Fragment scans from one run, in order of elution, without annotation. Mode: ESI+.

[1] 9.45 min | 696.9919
# Vs above 50% of base peak
175.131, 117.090, 447.286, 693.787, 693.448, 505.331, 621.412
# S 15-50%
679.451, 186.123, 87.042, 389.248, 133.085, 694.118, 157.122

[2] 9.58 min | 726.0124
# Vs above 50% of base peak
447.296, 175.131, 233.171
# S 15-50%
679.457, 313.199, 117.089, 389.251, 505.328, 115.075, 723.466, 186.122, 215.140, 87.044, 621.399

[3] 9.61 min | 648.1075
# Vs above 50% of base peak
99.080, 389.252, 133.086, 609.377, 425.252, 117.090, 447.283, 157.121, 249.166, 637.407, 175.131

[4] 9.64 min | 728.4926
# Vs above 50% of base peak
728.492
# M 4-15%
117.090, 505.328, 389.244, 99.080, 447.289, 621.406, 175.131, 89.059, 563.375
# W below 4%
679.463, 291.213, 186.123, 331.205

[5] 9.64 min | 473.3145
# Vs above 50% of base peak
361.191, 305.127
# S 15-50%
362.193, 417.252, 249.063
# M 4-15%
306.131, 471.327, 418.255, 307.102
# W below 4%
250.070, 361.121, 363.185, 251.045, 173.034

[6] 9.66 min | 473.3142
# Vs above 50% of base peak
361.189, 305.128
# S 15-50%
362.191, 417.254, 249.065
# M 4-15%
306.129, 471.327, 418.256, 363.174, 307.104, 184.887, 147.117

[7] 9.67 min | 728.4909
# Vs above 50% of base peak
728.492
# M 4-15%
117.091, 175.131, 505.329, 447.288, 563.373, 331.200, 389.246, 133.086, 157.123
# W below 4%
186.122, 118.094, 313.192, 679.430

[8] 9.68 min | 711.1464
# Vs above 50% of base peak
117.090, 133.085, 89.059, 157.120
# S 15-50%
115.076, 87.044, 708.456, 177.109, 233.169, 144.079, 709.453, 625.373, 165.096, 188.102

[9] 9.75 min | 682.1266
# Vs above 50% of base peak
679.449, 133.085, 115.074, 117.089, 175.130
# S 15-50%
679.112, 449.274, 651.417, 432.256, 421.236, 233.170, 177.109, 439.275, 595.373

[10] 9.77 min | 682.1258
# Vs above 50% of base peak
117.090, 175.131, 157.121, 679.436, 99.081, 133.084, 653.404, 447.261
# S 15-50%
233.175, 347.202, 89.059, 533.327, 405.238, 490.310

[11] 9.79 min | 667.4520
# Vs above 50% of base peak
117.090, 133.086, 87.044, 664.427, 284.811, 99.081, 622.014
# S 15-50%
537.321, 565.353, 89.060, 594.371, 491.314, 493.305, 175.131

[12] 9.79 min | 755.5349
# Vs above 50% of base peak
117.091, 175.132, 505.327
# S 15-50%
233.173, 447.283, 389.245, 115.073, 563.368, 186.123, 313.197, 621.412, 737.488, 157.123, 99.080

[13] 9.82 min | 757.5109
# Vs above 50% of base peak
757.513
# M 4-15%
563.369, 117.090, 505.329, 447.283, 621.410, 175.132, 157.120, 389.247, 679.453, 737.499, 99.079, 186.122
# W below 4%
313.192

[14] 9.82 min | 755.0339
# Vs above 50% of base peak
447.290, 117.089, 621.411, 99.079, 175.131, 505.327, 563.370, 389.247, 679.454, 233.170, 186.123, 115.074
# S 15-50%
157.121, 291.211

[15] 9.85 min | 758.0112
# Vs above 50% of base peak
758.013
# M 4-15%
117.090, 505.330, 389.248, 447.285, 756.490, 621.413, 563.371, 175.132, 679.456, 115.075, 186.122, 737.485, 233.170

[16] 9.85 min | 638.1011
# Vs above 50% of base peak
175.131, 117.089, 87.044, 505.332, 391.225, 635.418, 635.096, 535.335, 635.661, 419.256, 449.268, 417.264, 347.199, 463.290

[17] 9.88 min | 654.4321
# Vs above 50% of base peak
654.427
# M 4-15%
505.324, 621.414, 563.361, 447.286, 157.121, 133.083, 177.113, 175.131, 651.405, 117.090
# W below 4%
87.045, 454.290, 622.412

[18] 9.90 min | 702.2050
# Vs above 50% of base peak
355.067, 299.059, 223.062
# S 15-50%
359.024, 356.067, 285.007, 371.097, 225.041, 429.083, 357.065
# M 4-15%
224.062, 300.060, 360.025, 281.048

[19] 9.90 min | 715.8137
# Vs above 50% of base peak
117.089, 377.213, 712.798, 133.084, 115.075
# S 15-50%
175.131, 177.107, 99.081, 535.347, 157.121, 663.772, 711.445, 713.470, 461.781

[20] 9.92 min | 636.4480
# Vs above 50% of base peak
634.412, 634.745, 634.073
# S 15-50%
117.091, 447.287, 563.369, 175.131, 284.809, 505.329, 133.085, 405.240, 375.226, 380.244, 233.174

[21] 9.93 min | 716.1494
# Vs above 50% of base peak
712.790, 87.045, 713.121, 175.132, 89.060, 469.290, 117.091, 157.119, 99.080, 144.075, 133.085, 607.390
# S 15-50%
663.420, 115.072

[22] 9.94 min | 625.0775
# Vs above 50% of base peak
622.021
# S 15-50%
623.023
# M 4-15%
539.999, 477.984
# W below 4%
625.076, 558.011, 475.989

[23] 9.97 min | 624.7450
# Vs above 50% of base peak
622.021
# S 15-50%
623.024
# M 4-15%
539.999, 477.982
# W below 4%
558.011, 624.742, 475.986, 455.982, 393.966

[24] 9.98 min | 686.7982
# Vs above 50% of base peak
683.441, 117.092, 175.132, 683.779, 115.076, 157.121, 447.287
# S 15-50%
99.080, 667.413, 133.085, 623.394, 190.901, 405.243, 363.188

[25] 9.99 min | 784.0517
# Vs above 50% of base peak
780.839, 781.174, 781.507, 117.090
# S 15-50%
505.329, 781.838, 186.124, 447.286, 175.131, 331.204, 563.370, 621.411, 233.171, 679.451

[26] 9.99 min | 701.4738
# Vs above 50% of base peak
355.066
# S 15-50%
299.061, 356.066, 223.061, 359.023, 285.009, 698.110, 371.097, 429.081, 698.438, 360.024, 225.042, 447.286, 175.130

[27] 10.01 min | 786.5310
# Vs above 50% of base peak
786.530
# M 4-15%
447.289, 621.411, 117.090, 563.367, 505.326, 389.246, 175.132, 679.450, 157.121
# W below 4%
233.171, 737.495, 186.122, 313.193

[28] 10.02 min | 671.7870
# Vs above 50% of base peak
669.433, 669.096, 133.084, 668.770, 117.089, 233.169, 668.427, 99.082, 175.129, 115.074
# S 15-50%
157.119, 177.108, 651.417, 151.083

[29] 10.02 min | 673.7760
# Vs above 50% of base peak
673.774
# M 4-15%
133.084, 117.091, 667.415, 175.131, 463.280, 99.080, 157.123
# W below 4%
389.236, 391.228, 477.299, 410.256, 504.322, 419.258

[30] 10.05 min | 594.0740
# Vs above 50% of base peak
310.306, 405.240, 175.131
# S 15-50%
99.079, 313.194, 505.323, 447.293, 389.247, 563.352, 591.360, 184.885, 331.209, 579.369, 506.333

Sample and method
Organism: Rattus norvegicus
MS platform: impact
Material: cecal content
Method: C18 reversed-phase UHPLC, positive mode, Bruker maXis Impact
Tags: GNPS, Metabolomics
